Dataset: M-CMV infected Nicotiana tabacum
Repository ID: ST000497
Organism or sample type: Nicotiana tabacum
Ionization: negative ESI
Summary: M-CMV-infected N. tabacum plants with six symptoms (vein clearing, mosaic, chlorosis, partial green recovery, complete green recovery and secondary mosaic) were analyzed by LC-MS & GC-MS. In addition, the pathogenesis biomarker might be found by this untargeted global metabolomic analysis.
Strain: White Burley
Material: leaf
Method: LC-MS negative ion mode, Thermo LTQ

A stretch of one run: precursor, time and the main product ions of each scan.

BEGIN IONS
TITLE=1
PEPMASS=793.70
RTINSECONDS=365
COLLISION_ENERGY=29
224.97 5
255.26 1
513.41 1
537.41 100
538.42 24
539.39 3
555.44 4
699.76 3
700.91 7
701.74 19
702.66 7
703.59 1
775.77 1
END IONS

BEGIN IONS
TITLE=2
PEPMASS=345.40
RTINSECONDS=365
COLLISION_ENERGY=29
313.33 100
314.25 23
327.40 1
331.30 28
332.32 8
END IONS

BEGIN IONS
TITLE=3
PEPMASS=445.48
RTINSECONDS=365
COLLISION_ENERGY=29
191.01 12
192.09 2
295.28 6
313.26 100
314.26 21
331.36 19
332.37 4
415.31 40
416.45 14
427.39 14
428.46 5
END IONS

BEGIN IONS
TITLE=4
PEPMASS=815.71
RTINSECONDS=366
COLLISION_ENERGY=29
277.12 1
537.35 73
538.31 16
555.37 3
559.35 100
560.31 27
577.43 2
END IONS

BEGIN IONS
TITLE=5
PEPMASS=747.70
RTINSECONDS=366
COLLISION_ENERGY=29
251.24 5
255.09 88
256.13 11
277.15 9
279.27 7
281.29 100
282.35 14
417.26 47
418.27 5
465.40 5
491.37 26
492.39 3
509.39 28
510.38 16
END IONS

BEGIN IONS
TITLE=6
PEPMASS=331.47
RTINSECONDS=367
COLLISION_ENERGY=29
313.25 100
314.29 24
331.30 25
END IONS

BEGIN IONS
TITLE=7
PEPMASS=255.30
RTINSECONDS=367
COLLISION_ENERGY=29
237.21 7
238.31 1
255.24 100
END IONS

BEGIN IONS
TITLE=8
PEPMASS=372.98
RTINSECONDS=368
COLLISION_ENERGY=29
255.08 2
323.26 1
331.32 7
341.37 100
342.36 13
345.35 2
354.34 2
355.26 10
356.29 3
357.12 2
359.30 35
360.39 3
373.24 4
END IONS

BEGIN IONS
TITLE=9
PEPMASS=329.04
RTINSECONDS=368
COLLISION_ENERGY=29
155.95 3
208.94 2
230.19 2
266.98 3
283.34 4
284.12 2
285.11 7
293.33 4
295.76 3
296.50 2
310.25 10
311.15 100
312.22 26
329.27 6
END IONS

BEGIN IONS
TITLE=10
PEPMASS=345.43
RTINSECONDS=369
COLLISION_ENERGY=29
313.33 100
314.37 24
327.31 1
331.27 27
332.39 7
END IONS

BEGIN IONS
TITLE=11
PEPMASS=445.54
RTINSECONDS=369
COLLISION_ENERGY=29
177.07 2
190.96 13
192.04 2
295.31 5
313.35 100
314.42 17
331.29 18
332.40 4
415.35 38
416.36 12
427.41 13
428.40 5
END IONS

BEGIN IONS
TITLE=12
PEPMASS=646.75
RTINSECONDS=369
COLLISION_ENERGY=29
364.43 21
365.47 35
366.47 39
367.46 46
390.47 61
391.63 22
392.46 72
393.54 20
614.79 38
616.77 100
617.75 44
627.71 95
628.67 56
629.75 21
END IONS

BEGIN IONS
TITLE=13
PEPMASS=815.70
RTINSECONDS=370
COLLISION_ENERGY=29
537.38 52
538.45 11
555.43 3
559.36 100
560.46 26
577.47 1
END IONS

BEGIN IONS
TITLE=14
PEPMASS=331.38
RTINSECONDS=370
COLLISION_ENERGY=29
313.22 100
314.25 25
331.24 25
END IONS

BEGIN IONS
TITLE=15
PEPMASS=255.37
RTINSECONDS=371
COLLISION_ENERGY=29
197.91 1
210.04 1
211.11 1
211.94 1
236.03 1
237.15 14
238.16 3
239.11 1
255.14 100
END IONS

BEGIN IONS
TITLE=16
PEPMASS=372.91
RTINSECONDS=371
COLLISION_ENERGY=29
331.45 4
341.30 100
342.26 11
345.22 2
355.14 13
359.37 28
360.35 3
END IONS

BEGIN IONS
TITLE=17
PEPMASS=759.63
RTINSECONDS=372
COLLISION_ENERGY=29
627.75 100
628.68 40
741.73 1
END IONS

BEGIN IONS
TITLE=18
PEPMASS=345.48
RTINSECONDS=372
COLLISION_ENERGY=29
313.29 100
314.30 21
327.28 1
331.30 28
332.31 7
END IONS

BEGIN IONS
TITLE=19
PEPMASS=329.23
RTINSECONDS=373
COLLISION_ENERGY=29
167.04 2
229.13 2
255.12 32
264.45 3
282.90 2
285.09 6
293.11 3
295.28 2
297.28 2
298.61 4
310.15 8
311.22 100
312.23 8
329.30 7
END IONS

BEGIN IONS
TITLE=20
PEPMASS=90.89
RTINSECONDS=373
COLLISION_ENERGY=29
58.98 1
70.87 1
88.92 2
90.82 100
END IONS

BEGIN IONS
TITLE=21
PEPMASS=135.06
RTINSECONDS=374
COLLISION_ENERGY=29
90.80 100
134.86 7
END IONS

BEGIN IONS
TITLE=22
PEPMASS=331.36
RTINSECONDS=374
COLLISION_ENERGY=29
313.24 100
314.29 23
331.29 25
END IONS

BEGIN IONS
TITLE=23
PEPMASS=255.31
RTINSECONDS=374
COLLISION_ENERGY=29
163.98 1
237.28 11
238.05 2
255.23 100
END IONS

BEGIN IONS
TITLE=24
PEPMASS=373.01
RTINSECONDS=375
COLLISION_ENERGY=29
255.40 5
316.44 1
328.95 13
331.34 4
341.28 100
342.31 7
354.44 2
355.22 21
356.24 3
357.16 2
359.30 28
360.25 11
371.41 1
373.31 8
END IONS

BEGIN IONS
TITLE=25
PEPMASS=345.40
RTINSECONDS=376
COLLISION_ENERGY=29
313.32 100
314.27 23
327.47 1
331.35 31
332.36 6
END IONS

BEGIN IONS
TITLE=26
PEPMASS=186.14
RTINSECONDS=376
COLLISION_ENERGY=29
90.96 24
91.88 33
92.90 21
121.81 17
122.74 18
123.84 52
124.93 25
140.98 15
145.98 17
146.97 57
147.92 55
166.08 61
166.94 100
168.00 56
END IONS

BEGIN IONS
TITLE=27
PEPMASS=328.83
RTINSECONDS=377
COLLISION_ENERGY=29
146.80 17
199.28 40
210.14 36
211.43 32
255.23 55
266.19 45
269.97 19
283.42 16
284.77 48
294.11 18
310.34 57
311.10 100
312.30 40
328.97 40
END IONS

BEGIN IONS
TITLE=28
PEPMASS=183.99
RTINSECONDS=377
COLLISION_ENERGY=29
88.70 38
90.70 17
91.77 17
119.89 13
120.85 28
131.85 13
132.81 14
138.94 17
140.04 14
145.81 35
146.90 31
152.90 14
164.87 65
165.94 100
END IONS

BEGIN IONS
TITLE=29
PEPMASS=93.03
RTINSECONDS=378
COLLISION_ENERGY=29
75.02 1
92.77 100
END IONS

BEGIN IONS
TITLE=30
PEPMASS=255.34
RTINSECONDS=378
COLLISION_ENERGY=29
161.93 1
170.90 1
179.20 1
182.97 1
193.21 1
210.68 4
211.68 1
222.12 1
222.98 1
236.06 2
237.28 13
238.11 2
255.19 100
END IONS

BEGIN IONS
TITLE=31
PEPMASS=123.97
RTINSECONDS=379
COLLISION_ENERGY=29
58.91 2
59.75 22
60.86 8
61.79 76
71.10 2
79.57 71
90.81 13
91.75 18
92.89 8
103.84 25
104.81 51
105.89 10
123.87 100
END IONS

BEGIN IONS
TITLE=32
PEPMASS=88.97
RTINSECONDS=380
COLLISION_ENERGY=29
58.92 1
60.94 1
88.71 100
END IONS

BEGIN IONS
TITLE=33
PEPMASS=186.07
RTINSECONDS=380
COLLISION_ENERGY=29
91.01 24
91.77 19
92.88 20
115.83 18
121.87 16
123.01 17
124.02 43
125.00 19
140.97 15
146.93 44
147.95 46
165.86 33
166.90 100
167.89 44
END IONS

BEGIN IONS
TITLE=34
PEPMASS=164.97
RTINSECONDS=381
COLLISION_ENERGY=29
73.73 19
74.70 27
86.85 14
92.86 14
100.90 20
101.94 19
120.99 33
132.82 43
135.81 21
136.87 100
146.93 27
148.44 20
149.06 31
165.00 30
END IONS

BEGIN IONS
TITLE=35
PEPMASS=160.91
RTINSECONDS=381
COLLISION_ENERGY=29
58.76 13
72.87 22
84.77 11
88.86 30
96.79 33
98.76 13
100.87 23
112.76 33
114.80 18
116.79 100
130.88 72
132.75 58
142.80 26
161.03 22
END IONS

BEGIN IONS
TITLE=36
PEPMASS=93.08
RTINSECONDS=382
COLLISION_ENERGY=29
60.84 1
61.96 1
92.83 100
END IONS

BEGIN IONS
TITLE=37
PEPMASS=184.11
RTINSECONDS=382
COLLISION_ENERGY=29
88.88 32
89.80 15
90.90 17
91.84 16
120.94 22
132.86 18
138.92 17
140.10 20
141.04 29
145.94 33
146.87 36
163.66 14
164.88 63
165.89 100
END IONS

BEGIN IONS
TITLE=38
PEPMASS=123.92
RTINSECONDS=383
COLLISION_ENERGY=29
59.03 3
59.78 4
61.73 100
79.09 27
79.81 59
90.74 8
91.78 12
92.94 9
96.79 2
103.82 16
104.82 40
105.89 12
108.88 2
123.72 73
END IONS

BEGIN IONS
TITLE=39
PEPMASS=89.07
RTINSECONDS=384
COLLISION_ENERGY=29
70.88 1
74.95 1
88.81 100
END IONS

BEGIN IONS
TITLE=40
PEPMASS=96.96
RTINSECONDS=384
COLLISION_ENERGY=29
52.76 2
96.68 100
END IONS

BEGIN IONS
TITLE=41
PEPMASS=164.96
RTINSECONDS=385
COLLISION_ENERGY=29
73.84 21
74.89 15
92.94 17
100.81 24
101.79 40
102.75 16
120.81 41
131.92 14
132.82 46
135.94 30
136.92 100
147.00 28
148.76 62
164.98 23
END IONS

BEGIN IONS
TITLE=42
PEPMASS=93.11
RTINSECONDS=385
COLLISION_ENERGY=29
91.99 7
92.70 100
END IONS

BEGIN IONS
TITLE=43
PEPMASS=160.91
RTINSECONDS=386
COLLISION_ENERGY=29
58.77 12
72.81 35
84.78 15
88.80 31
96.81 24
100.72 53
112.95 21
114.77 24
116.14 12
116.78 100
130.85 93
132.96 63
142.88 29
160.85 38
END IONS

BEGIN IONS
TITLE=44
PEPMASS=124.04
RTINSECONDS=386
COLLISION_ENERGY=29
59.59 4
61.14 8
61.75 100
79.19 30
79.85 63
90.78 7
91.83 17
92.72 12
96.85 5
103.85 17
104.91 66
105.77 9
123.89 73
END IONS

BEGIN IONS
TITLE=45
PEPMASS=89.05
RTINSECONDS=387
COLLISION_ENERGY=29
87.88 16
88.79 100
END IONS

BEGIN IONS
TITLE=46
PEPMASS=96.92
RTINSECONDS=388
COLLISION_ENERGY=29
52.72 3
96.76 100
END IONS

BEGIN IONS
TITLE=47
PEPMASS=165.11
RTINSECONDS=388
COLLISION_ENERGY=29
73.74 36
74.86 25
86.83 18
92.89 22
101.89 81
102.78 19
120.88 34
132.76 37
133.85 23
135.77 29
136.91 100
146.80 45
148.83 63
165.08 23
END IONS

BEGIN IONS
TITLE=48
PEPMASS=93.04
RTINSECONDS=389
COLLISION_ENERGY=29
61.99 1
64.05 1
92.84 100
END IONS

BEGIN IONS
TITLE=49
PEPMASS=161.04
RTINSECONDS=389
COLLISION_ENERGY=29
58.74 23
72.65 29
88.78 28
96.89 23
100.84 69
102.87 12
112.91 23
114.88 14
116.79 100
130.21 19
130.87 87
132.79 68
142.73 40
160.94 20
END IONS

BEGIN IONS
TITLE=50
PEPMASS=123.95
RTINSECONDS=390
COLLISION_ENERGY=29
59.81 5
60.80 2
61.65 100
77.50 2
79.66 73
90.73 4
91.81 6
92.78 5
96.82 2
103.91 8
104.89 31
105.83 6
107.92 2
123.90 47
END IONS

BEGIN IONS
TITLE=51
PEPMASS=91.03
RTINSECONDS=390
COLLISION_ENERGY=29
88.92 1
90.65 100
END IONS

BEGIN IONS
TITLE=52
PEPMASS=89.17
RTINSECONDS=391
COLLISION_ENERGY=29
88.23 21
88.97 100
END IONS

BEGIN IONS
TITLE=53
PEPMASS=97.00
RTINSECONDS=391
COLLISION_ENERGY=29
52.73 3
96.67 100
END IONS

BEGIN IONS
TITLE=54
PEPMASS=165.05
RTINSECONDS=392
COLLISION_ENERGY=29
73.86 25
74.75 22
92.88 16
100.95 15
101.96 63
102.89 14
120.93 38
131.89 13
132.81 25
135.90 29
136.98 100
146.92 29
148.84 54
164.97 25
END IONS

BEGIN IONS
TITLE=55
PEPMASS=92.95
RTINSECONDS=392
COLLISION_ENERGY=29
72.99 1
73.90 1
92.78 100
END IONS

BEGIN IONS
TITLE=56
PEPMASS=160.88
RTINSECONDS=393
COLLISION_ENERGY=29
58.82 13
72.74 41
82.77 9
84.86 9
88.78 22
96.87 15
100.84 62
112.76 19
114.75 12
116.92 100
130.89 97
132.85 83
142.87 16
161.02 17
END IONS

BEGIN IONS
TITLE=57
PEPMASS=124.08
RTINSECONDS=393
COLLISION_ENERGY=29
59.81 4
61.69 100
78.55 9
79.71 82
90.83 2
91.76 7
92.89 7
94.85 2
96.91 2
103.78 10
104.82 38
105.70 11
107.76 2
123.86 72
END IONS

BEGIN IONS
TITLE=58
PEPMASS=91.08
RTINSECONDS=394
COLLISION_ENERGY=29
88.93 1
90.71 100
END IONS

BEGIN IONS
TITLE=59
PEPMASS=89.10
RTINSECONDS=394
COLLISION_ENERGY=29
75.91 1
88.81 100
END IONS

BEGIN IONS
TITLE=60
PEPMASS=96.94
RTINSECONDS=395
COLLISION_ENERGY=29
52.68 3
96.63 100
END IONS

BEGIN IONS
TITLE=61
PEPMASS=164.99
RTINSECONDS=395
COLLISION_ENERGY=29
73.68 42
74.81 27
100.84 15
101.95 83
102.90 25
119.88 15
120.90 58
132.90 32
135.96 34
136.94 100
146.82 37
148.85 82
149.78 14
164.86 40
END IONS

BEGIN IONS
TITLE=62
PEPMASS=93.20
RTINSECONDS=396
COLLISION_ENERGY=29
73.93 100
END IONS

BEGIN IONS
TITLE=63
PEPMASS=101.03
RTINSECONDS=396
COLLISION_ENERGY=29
71.04 1
74.91 1
81.86 2
100.77 100
END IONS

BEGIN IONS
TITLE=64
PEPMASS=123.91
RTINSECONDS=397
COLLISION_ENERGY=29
59.74 3
61.04 3
61.76 100
77.39 1
79.08 16
79.70 58
91.90 6
92.71 3
103.83 6
104.91 18
105.86 4
123.76 36
END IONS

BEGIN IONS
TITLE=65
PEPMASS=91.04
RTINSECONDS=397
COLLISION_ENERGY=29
89.74 9
90.73 100
END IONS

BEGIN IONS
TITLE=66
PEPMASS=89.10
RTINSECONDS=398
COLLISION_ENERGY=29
87.91 12
88.89 100
END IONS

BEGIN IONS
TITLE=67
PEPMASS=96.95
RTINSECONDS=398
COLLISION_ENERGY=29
52.73 3
96.76 100
END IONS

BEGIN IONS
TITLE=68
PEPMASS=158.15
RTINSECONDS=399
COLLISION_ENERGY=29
96.88 1
111.79 3
112.89 1
113.84 1
128.91 1
138.95 1
140.94 1
158.04 100
END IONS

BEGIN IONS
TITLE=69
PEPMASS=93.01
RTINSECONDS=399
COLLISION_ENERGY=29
72.92 1
91.08 1
92.82 100
END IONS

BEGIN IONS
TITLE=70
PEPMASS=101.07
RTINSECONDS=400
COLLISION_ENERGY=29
72.86 1
81.95 1
100.86 100
END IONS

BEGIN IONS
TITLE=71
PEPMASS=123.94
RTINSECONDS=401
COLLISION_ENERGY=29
59.90 2
61.75 100
79.30 47
79.92 39
90.83 1
91.77 3
97.02 1
103.70 6
104.76 15
105.67 4
123.80 36
END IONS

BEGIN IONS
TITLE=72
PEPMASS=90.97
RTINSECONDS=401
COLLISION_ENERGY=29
89.67 9
90.66 100
END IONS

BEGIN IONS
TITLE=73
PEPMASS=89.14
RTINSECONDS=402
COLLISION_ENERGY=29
75.89 100
END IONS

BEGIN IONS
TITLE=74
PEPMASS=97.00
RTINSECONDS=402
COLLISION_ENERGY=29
52.67 2
96.65 100
END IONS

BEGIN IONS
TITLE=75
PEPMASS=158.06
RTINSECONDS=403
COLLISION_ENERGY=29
111.85 2
112.78 2
128.84 1
139.02 1
158.02 100
END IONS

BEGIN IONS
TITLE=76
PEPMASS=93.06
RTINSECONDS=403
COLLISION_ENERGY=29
60.66 2
92.80 100
END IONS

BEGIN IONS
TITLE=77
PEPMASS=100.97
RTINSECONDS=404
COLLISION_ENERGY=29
72.91 1
81.75 1
100.73 100
END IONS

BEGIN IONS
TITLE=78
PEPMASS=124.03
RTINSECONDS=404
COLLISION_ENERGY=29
59.84 4
61.76 100
63.74 1
79.12 15
79.82 60
91.77 4
92.82 3
93.72 1
104.12 5
104.90 12
105.92 3
123.78 30
END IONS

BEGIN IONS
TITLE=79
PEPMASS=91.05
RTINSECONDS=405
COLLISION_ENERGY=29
72.97 1
90.75 100
END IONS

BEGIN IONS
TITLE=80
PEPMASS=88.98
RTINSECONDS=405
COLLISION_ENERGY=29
87.85 10
88.78 100
END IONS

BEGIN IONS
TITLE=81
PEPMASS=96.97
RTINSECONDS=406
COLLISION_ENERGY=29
52.71 4
96.71 100
END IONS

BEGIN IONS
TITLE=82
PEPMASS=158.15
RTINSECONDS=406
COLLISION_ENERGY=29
111.78 1
112.89 2
113.88 1
128.86 1
138.89 1
158.06 100
END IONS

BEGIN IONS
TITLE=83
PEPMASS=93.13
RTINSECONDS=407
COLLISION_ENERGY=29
60.86 76
61.91 13
72.87 60
73.74 100
END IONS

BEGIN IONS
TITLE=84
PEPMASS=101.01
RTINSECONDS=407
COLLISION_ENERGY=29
54.92 1
56.99 1
72.89 1
81.77 2
100.76 100
END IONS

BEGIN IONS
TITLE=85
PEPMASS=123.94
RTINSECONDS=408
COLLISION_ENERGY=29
59.87 1
61.73 100
79.51 80
81.61 1
91.99 3
96.77 2
103.84 4
104.91 11
106.00 2
123.94 40
END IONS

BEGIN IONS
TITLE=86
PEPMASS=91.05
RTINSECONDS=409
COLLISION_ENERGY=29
89.76 6
90.70 100
END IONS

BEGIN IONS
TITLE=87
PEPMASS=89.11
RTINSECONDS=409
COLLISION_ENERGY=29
74.91 1
88.79 100
END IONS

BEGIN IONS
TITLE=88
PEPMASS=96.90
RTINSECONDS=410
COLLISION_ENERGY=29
52.70 4
96.69 100
END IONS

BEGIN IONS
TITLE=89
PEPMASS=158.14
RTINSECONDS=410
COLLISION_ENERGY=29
111.05 1
111.90 2
112.81 2
113.85 1
139.02 2
141.03 1
158.05 100
END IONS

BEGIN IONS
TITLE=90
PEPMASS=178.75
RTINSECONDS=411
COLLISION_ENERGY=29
86.73 1
88.78 3
112.74 2
116.82 3
118.72 7
130.76 5
134.22 14
134.87 100
141.07 3
142.99 9
149.88 3
160.38 5
161.03 23
179.00 5
END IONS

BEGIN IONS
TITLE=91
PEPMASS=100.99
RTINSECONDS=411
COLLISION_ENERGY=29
72.77 1
73.91 1
81.86 1
100.85 100
END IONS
